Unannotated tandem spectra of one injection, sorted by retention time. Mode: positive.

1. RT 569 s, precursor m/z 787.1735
{"mz_array": [166.0853,754.1541,757.4902,757.6032,757.9951,758.4941,775.2117,775.4086,775.6111,783.8201,784.0173,784.2194,784.4182,784.5352,784.6194,784.8201,785.0250,787.1700],
 "intensity_array": [5,9,31,6,25,10,7,6,6,33,63,62,59,5,29,16,9,100]}

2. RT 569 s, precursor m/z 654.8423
{"mz_array": [337.0933,625.7306,642.3340,642.5085,642.6740,642.8441,642.9361,643.0107,643.1406,643.3403,643.5388,651.7426,651.9440,652.1455,652.3445,652.5468,652.7459,654.8432],
 "intensity_array": [14,11,14,21,15,10,16,10,21,20,13,58,100,83,67,28,13,22]}

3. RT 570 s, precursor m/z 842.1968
{"mz_array": [166.0836,226.9426,362.9113,757.4957,757.9900,808.9335,809.4290,809.6699,828.0469,828.2468,838.2005,838.4860,839.1593,839.5322,839.8572,840.1931,840.5251,842.2025],
 "intensity_array": [2,5,3,4,2,3,3,2,4,3,3,4,3,10,7,7,5,100]}

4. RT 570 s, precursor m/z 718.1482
{"mz_array": [687.3643,687.5662,687.7669,695.9775,698.8688,699.1171,699.3714,704.5743,704.7726,704.9756,705.1727,705.3726,714.5844,714.8804,715.8844,716.0494,716.2072,716.4367],
 "intensity_array": [48,42,27,26,35,51,38,64,90,100,67,46,31,42,43,39,38,28]}

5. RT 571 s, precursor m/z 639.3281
{"mz_array": [133.0828,144.0728,166.0846,188.0968,613.3190,613.4855,622.0695,625.3303,625.5297,625.7252,625.9318,626.1299,627.6636,627.8280,627.9941,628.1641,628.3297,635.8386],
 "intensity_array": [34,34,57,44,36,35,35,81,100,72,84,46,43,94,95,87,51,45]}

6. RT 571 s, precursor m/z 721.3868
{"mz_array": [467.2914,554.3505,678.3596,695.7707,695.9690,696.1702,704.5742,704.7726,704.9734,705.1745,705.3777,708.5402,708.8723,718.7123,719.0500,719.3831,719.7194,721.3821],
 "intensity_array": [19,17,20,24,44,22,61,92,90,66,39,21,19,65,72,46,21,100]}

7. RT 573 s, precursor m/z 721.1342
{"mz_array": [438.2739,678.5643,695.7657,695.9680,696.1685,696.3716,704.5734,704.7739,704.9742,705.1761,705.3732,708.7128,717.4705,718.4741,718.7142,719.0472,719.3794,721.1330],
 "intensity_array": [15,15,15,24,23,13,45,74,63,50,26,20,20,20,53,56,33,100]}

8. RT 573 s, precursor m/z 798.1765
{"mz_array": [166.0868,765.1647,784.0187,784.2186,784.4205,794.5007,795.0065,795.1373,795.2345,795.5014,795.7583,795.8223,796.0182,796.1557,796.2078,796.4166,796.5058,798.1769],
 "intensity_array": [4,4,4,6,6,7,8,5,4,14,4,10,5,6,4,5,7,100]}

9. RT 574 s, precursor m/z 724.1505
{"mz_array": [695.7686,695.9653,696.1692,696.3710,709.8720,710.1235,713.3774,713.5772,713.7809,713.9799,720.8806,721.1341,721.3837,721.6351,721.8842,722.1837,722.3826,722.5829],
 "intensity_array": [9,14,12,10,5,7,12,17,17,9,33,43,42,23,11,58,100,94]}

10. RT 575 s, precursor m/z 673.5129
{"mz_array": [355.2525,643.1365,643.3394,650.1826,655.0922,660.5469,660.7495,660.9509,661.1512,661.3515,664.5162,669.7528,669.9545,670.1550,670.3513,670.8516,671.6890,671.8552],
 "intensity_array": [26,23,26,22,21,51,87,68,41,28,27,34,100,65,62,29,50,64]}

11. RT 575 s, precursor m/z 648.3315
{"mz_array": [337.0927,627.9980,628.1680,634.1309,634.3326,634.5336,634.7329,634.9377,634.9991,635.1675,635.3369,635.5026,635.6693,645.3358,645.6729,646.0054,646.3361,648.3376],
 "intensity_array": [99,23,27,46,66,46,52,27,47,70,66,39,26,100,89,54,21,49]}

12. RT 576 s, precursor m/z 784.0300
{"mz_array": [175.1273,389.2374,447.2772,505.3164,563.3567,621.3965,679.4339,717.4735,718.4768,757.8018,765.1556,765.4039,766.6062,780.4047,780.8091,780.9108,781.4161,781.4859],
 "intensity_array": [40,47,53,54,44,32,42,100,49,36,53,47,41,53,37,61,44,32]}

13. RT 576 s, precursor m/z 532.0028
{"mz_array": [90.9767,133.0809,158.9601,529.2781,529.3486,532.0021],
 "intensity_array": [4,3,5,6,4,100]}

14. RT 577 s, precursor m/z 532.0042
{"mz_array": [90.9726,158.9579,216.9143,529.2874,530.2797,530.3575,532.0046],
 "intensity_array": [6,5,4,4,5,3,100]}

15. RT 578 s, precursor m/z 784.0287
{"mz_array": [117.0871,157.1165,186.1185,389.2386,447.2764,505.3103,563.3490,621.3939,679.4334,737.4712,765.1555,765.4070,766.8068,780.4081,780.9121,781.1490,781.4888,784.0176],
 "intensity_array": [16,16,19,22,41,27,27,30,24,16,20,24,16,27,28,20,19,100]}

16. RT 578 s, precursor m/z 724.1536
{"mz_array": [695.7728,695.9687,696.1667,696.3647,709.8713,713.3756,713.5776,713.7798,713.9782,714.1773,720.8815,721.1312,721.3804,721.6296,721.8854,722.1797,722.3826,722.5831],
 "intensity_array": [10,14,12,7,4,11,18,15,10,7,26,50,34,21,8,49,100,93]}

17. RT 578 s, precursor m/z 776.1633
{"mz_array": [389.2368,447.2778,505.3177,563.3483,621.3932,679.4280,739.7949,748.7927,748.9972,749.1981,766.4077,766.6048,772.4888,772.9916,773.4847,774.1661,774.4900,776.1636],
 "intensity_array": [9,8,10,9,6,6,6,7,6,6,9,7,9,8,7,8,10,100]}

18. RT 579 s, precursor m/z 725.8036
{"mz_array": [695.9693,696.1685,696.3704,710.1274,713.3780,713.5775,713.7766,713.9782,714.1783,722.1805,722.3813,722.5830,722.7830,722.9826,723.1878,723.3832,723.5513,725.8038],
 "intensity_array": [5,4,2,3,5,8,6,5,3,10,23,28,19,10,6,5,3,100]}

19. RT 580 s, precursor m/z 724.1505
{"mz_array": [687.1650,695.7640,695.9690,696.1665,696.3709,710.1273,713.3791,713.5781,713.7792,713.9802,720.8792,721.1318,721.3821,721.6310,721.8828,722.1832,722.3807,722.5822],
 "intensity_array": [7,12,14,10,6,7,11,20,15,11,28,40,38,21,9,62,100,93]}

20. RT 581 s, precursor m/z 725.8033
{"mz_array": [695.7650,695.9628,696.1642,696.3736,710.1245,713.3741,713.5758,713.7774,713.9788,722.1836,722.3824,722.5827,722.7816,722.9840,723.1891,723.3885,723.5527,725.8032],
 "intensity_array": [2,3,4,2,2,5,6,6,5,9,22,25,17,10,5,5,2,100]}

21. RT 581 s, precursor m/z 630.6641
{"mz_array": [605.8123,605.9779,616.5253,616.7209,616.9171,617.1223,620.3268,620.4921,620.6597,620.8268,627.3212,627.6637,627.8289,627.9930,628.1643,628.3327,628.4946,630.6589],
 "intensity_array": [26,27,33,45,33,41,42,56,53,27,26,94,96,99,85,56,31,100]}

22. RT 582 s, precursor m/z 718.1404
{"mz_array": [166.0847,687.3616,687.7627,695.9681,698.8674,699.1175,699.3695,704.5716,704.7714,704.9736,705.1722,705.3691,714.3755,714.8743,715.3787,715.8715,716.0425,716.2150],
 "intensity_array": [26,47,24,29,31,32,40,42,86,100,66,28,32,36,24,37,44,30]}

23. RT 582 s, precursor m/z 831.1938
{"mz_array": [133.0832,226.9439,798.1609,819.2328,827.5025,827.5893,827.8516,827.9506,828.0444,828.2404,828.4448,828.6420,828.8401,829.0382,829.1660,829.4937,829.5977,831.1927],
 "intensity_array": [3,4,3,3,3,5,9,3,26,21,22,11,12,2,5,6,6,100]}

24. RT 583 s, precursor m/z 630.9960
{"mz_array": [226.9448,605.8186,605.9839,616.5262,616.7203,616.9263,620.3240,620.4911,620.6579,620.8252,620.9893,627.6627,627.8304,627.9951,628.1628,628.3320,628.4968,630.9957],
 "intensity_array": [28,24,25,25,44,48,33,54,55,51,23,53,100,90,87,59,25,84]}

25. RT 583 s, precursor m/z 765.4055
{"mz_array": [713.5723,722.3796,722.5804,722.9873,725.4655,731.1893,739.9900,740.1874,740.3949,748.5975,748.7997,749.0004,749.1959,762.7369,763.0699,763.4041,763.7279,765.4069],
 "intensity_array": [8,10,12,8,11,8,11,15,9,13,34,29,17,37,38,27,11,100]}

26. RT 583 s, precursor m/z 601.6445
{"mz_array": [590.1077,590.3017,590.5078,591.3072,591.4794,598.3184,598.4797,598.6445,598.8146,598.9123,598.9805,599.1142,599.3151,599.5126,599.8100,599.9166,600.0629,601.6473],
 "intensity_array": [17,25,23,17,15,18,46,60,37,88,23,100,82,48,43,20,58,71]}

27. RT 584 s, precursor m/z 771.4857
{"mz_array": [226.9444,713.5881,725.4777,725.8125,731.1912,731.3945,748.4916,748.7971,748.9974,753.9029,754.1541,757.4064,757.6039,757.8053,757.9969,769.1533,769.8084,771.4895],
 "intensity_array": [10,3,5,5,4,4,3,3,5,4,6,4,7,8,4,4,3,100]}

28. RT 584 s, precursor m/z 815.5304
{"mz_array": [144.0734,621.3950,786.5108,787.0076,795.4994,797.9362,798.1733,798.4207,801.8306,802.0336,811.7427,812.1508,812.4894,812.9269,813.1618,813.4258,813.6765,815.5310],
 "intensity_array": [1,2,4,2,1,2,2,2,2,1,1,1,1,1,2,2,2,100]}

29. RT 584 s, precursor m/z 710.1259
{"mz_array": [365.1232,686.5337,686.6946,687.1654,687.3676,695.7650,695.9695,696.1700,696.3674,696.5705,696.7703,701.5448,707.4566,707.7729,708.3835,708.4272,708.5383,710.1257],
 "intensity_array": [23,21,23,35,33,64,91,84,55,31,20,22,46,19,41,29,57,100]}

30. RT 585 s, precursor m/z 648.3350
{"mz_array": [337.0943,338.0966,627.8307,628.1641,634.1339,634.3369,634.5341,634.7341,635.0001,635.1680,635.3329,635.5065,635.6703,645.3394,645.6743,646.0082,646.3394,648.3388],
 "intensity_array": [100,13,13,13,25,44,34,20,23,36,43,32,19,63,61,26,16,41]}

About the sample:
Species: Homo sapiens
Acquired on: impact
Method: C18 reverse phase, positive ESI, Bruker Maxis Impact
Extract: methanol-water (1:1)
Material: feces
Clinical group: type 1 diabetes
Data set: SEED Grants - - Fecal
Repository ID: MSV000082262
